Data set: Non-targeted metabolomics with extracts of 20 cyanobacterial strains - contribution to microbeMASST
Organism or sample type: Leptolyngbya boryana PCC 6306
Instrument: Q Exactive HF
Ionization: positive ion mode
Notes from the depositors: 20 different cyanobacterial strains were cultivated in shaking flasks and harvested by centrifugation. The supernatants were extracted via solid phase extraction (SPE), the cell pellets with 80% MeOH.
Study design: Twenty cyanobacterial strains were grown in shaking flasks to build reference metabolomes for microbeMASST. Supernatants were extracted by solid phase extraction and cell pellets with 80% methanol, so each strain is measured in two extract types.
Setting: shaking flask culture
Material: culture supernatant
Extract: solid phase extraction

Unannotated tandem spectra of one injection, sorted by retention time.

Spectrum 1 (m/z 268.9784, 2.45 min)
72.081 2
86.096 4
110.071 3
138.853 2
221.822 4
254.183 2
268.978 100

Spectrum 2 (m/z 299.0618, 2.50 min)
73.047 6
86.097 9
91.058 6
97.961 5
104.960 5
172.786 5
184.087 5
224.253 6
240.076 8
281.049 7
282.086 7
283.030 23
285.028 16
299.062 100

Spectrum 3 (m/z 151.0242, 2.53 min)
52.931 17
67.055 22
91.058 36
93.038 20
95.050 23
95.086 25
109.065 26
116.965 18
128.020 22
140.983 16
151.025 100

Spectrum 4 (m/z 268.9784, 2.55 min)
51.012 2
57.050 2
70.066 3
110.072 3
221.236 2
268.978 100

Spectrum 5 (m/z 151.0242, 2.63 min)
73.047 27
81.070 31
91.058 28
93.037 20
95.086 28
105.070 18
109.065 19
116.966 18
117.966 18
123.080 24
132.045 20
151.024 100

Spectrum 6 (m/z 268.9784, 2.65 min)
61.183 3
221.656 4
268.978 100

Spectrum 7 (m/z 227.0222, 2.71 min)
86.097 100
203.937 13
206.867 10
210.991 10
227.019 69

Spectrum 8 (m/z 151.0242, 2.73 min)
73.047 38
79.054 18
81.070 33
91.058 27
95.050 29
95.086 39
105.070 25
109.065 49
109.102 28
151.024 100

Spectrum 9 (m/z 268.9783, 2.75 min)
72.081 2
75.000 2
91.917 2
110.072 4
268.978 100

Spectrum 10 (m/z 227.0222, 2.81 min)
69.070 12
70.066 16
71.086 11
86.097 100

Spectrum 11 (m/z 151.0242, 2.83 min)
73.047 28
81.070 25
91.058 31
95.086 29
109.065 33
117.966 22
123.081 31
151.023 100

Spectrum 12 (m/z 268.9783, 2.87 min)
55.055 3
72.029 3
79.916 2
84.081 7
86.097 10
120.081 4
129.102 7
268.978 100

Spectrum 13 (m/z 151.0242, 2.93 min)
67.055 21
81.015 17
81.070 24
91.057 31
95.086 36
105.070 29
109.065 33
123.080 18
128.019 25
151.024 100

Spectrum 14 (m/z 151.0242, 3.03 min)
75.026 22
75.956 19
81.071 26
95.086 36
105.069 25
109.065 27
109.102 25
116.967 24
117.966 21
151.024 100

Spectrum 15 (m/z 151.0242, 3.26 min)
55.019 19
67.055 23
69.070 21
73.048 24
73.967 18
81.070 61
91.058 20
95.086 51
105.070 59
109.065 30
109.102 49
117.966 19
123.080 29
151.024 100

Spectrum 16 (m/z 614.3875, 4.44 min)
69.071 2
70.066 2
72.082 2
86.097 100
87.056 4
112.112 1
141.066 3
154.159 2
157.134 3
158.092 13
185.128 2
186.087 12
199.180 25
203.139 4
211.108 1
218.889 2
225.196 1
227.175 16
228.134 8
240.134 2
253.191 2
254.150 2
267.244 2
271.177 2
281.162 1
282.145 2
284.161 1
299.171 17
327.167 1
341.218 15
367.236 2
384.261 3
412.255 9

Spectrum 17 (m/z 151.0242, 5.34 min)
67.055 18
81.070 48
91.058 16
93.070 27
95.049 38
95.086 33
105.070 38
107.086 22
109.065 23
109.101 22
123.081 34
123.117 19
151.024 100

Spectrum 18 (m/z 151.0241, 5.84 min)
67.055 45
81.070 93
93.070 95
95.049 36
95.086 76
105.070 65
107.086 33
109.065 87
109.101 49
123.080 66
123.117 29
128.019 29
133.101 36
151.024 100

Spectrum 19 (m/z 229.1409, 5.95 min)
70.066 11
109.102 4
217.218 11
217.244 13
229.141 100

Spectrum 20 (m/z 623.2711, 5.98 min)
51.916 2
70.066 3
72.081 2
86.097 7
110.098 2
116.071 2
120.081 3
152.966 2
199.247 2
205.133 4
218.778 7
229.133 8
243.114 2
257.128 100
259.143 3
285.124 12
289.291 2
303.134 42
333.192 7
361.190 4
431.789 2
605.731 2

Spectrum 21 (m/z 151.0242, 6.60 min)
67.055 41
75.909 27
81.071 96
93.070 82
95.049 39
95.086 79
105.070 64
107.086 40
109.065 96
109.102 80
123.081 56
123.117 34
133.102 38
151.024 100

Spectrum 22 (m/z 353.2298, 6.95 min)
57.957 6
70.031 5
82.870 5
225.146 23
303.348 7
335.219 9
338.265 7
353.230 100

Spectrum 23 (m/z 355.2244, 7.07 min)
73.047 36
91.058 100
285.010 62
303.340 13
337.237 11

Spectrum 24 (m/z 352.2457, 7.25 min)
74.097 5
205.134 18
208.133 4
224.127 4
224.150 7
347.068 16
352.246 100

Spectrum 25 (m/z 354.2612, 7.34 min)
72.893 5
74.097 9
75.952 5
80.916 5
112.931 5
132.969 5
219.986 15
220.008 7
255.296 6
294.242 36
354.262 100

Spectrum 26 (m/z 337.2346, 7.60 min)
105.050 7
119.106 6
121.102 7
220.268 13
303.321 7
312.342 6
337.235 100

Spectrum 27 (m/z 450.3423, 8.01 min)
55.470 4
57.070 14
62.134 4
62.505 5
67.529 4
72.061 4
74.097 100
78.602 5
112.174 4
218.453 12

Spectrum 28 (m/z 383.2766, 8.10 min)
114.103 4
245.047 12
267.068 15
285.078 5
306.277 4
341.864 3
347.131 6
365.326 8
383.277 100

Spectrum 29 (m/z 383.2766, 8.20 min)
72.938 4
114.103 4
267.068 16
285.079 11
287.073 6
347.129 8
348.299 5
365.145 5
365.324 9
383.277 100

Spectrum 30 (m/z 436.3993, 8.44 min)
57.071 12
74.097 100
81.070 8
84.057 6

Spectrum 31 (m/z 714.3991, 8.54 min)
55.935 12
170.999 5
214.913 5
229.052 7
244.050 13
245.047 100
257.084 8
259.061 8
262.051 8
263.059 6
266.065 9
267.068 91
267.098 9
271.061 8
273.045 5
275.058 6
281.941 5
284.071 19
285.078 46
303.336 7
331.137 5
332.144 15
348.145 24
349.146 67
366.155 14
367.156 76
384.168 17
385.167 34
497.064 5

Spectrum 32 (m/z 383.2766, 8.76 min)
74.097 27
89.124 5
106.001 4
122.894 5
383.277 100

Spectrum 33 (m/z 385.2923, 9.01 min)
57.071 4
74.097 29
181.078 4
319.144 4
385.292 100

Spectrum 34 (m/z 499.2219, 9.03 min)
60.011 3
60.015 3
61.011 40
86.097 74
177.102 76
205.097 11
218.021 17
225.106 45
246.040 4
247.129 7
253.100 100
496.825 4
499.215 4

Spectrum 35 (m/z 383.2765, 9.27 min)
74.097 10
80.900 4
179.015 5
243.030 6
245.047 70
299.129 4
303.326 5
383.277 100

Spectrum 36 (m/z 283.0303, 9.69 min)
57.071 4
69.071 7
83.086 5
95.086 5
97.101 3
109.102 6
219.136 11
267.001 12
268.978 100

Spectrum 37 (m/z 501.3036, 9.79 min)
74.097 27
94.912 6
237.123 7
398.009 7
501.306 100

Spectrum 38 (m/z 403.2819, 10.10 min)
67.038 5
74.097 11
110.886 5
244.857 6
303.325 7
330.039 5
403.283 100

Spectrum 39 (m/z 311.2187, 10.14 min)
55.055 5
57.071 5
67.055 6
69.071 6
70.059 4
79.054 5
81.071 5
83.086 7
93.070 6
95.086 14
99.081 5
107.085 6
109.102 5
111.081 5
139.113 5
159.117 4
303.345 4
311.219 100

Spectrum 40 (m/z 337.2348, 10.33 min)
69.070 7
81.070 7
107.085 6
109.102 8
149.132 6
319.223 8
337.234 100
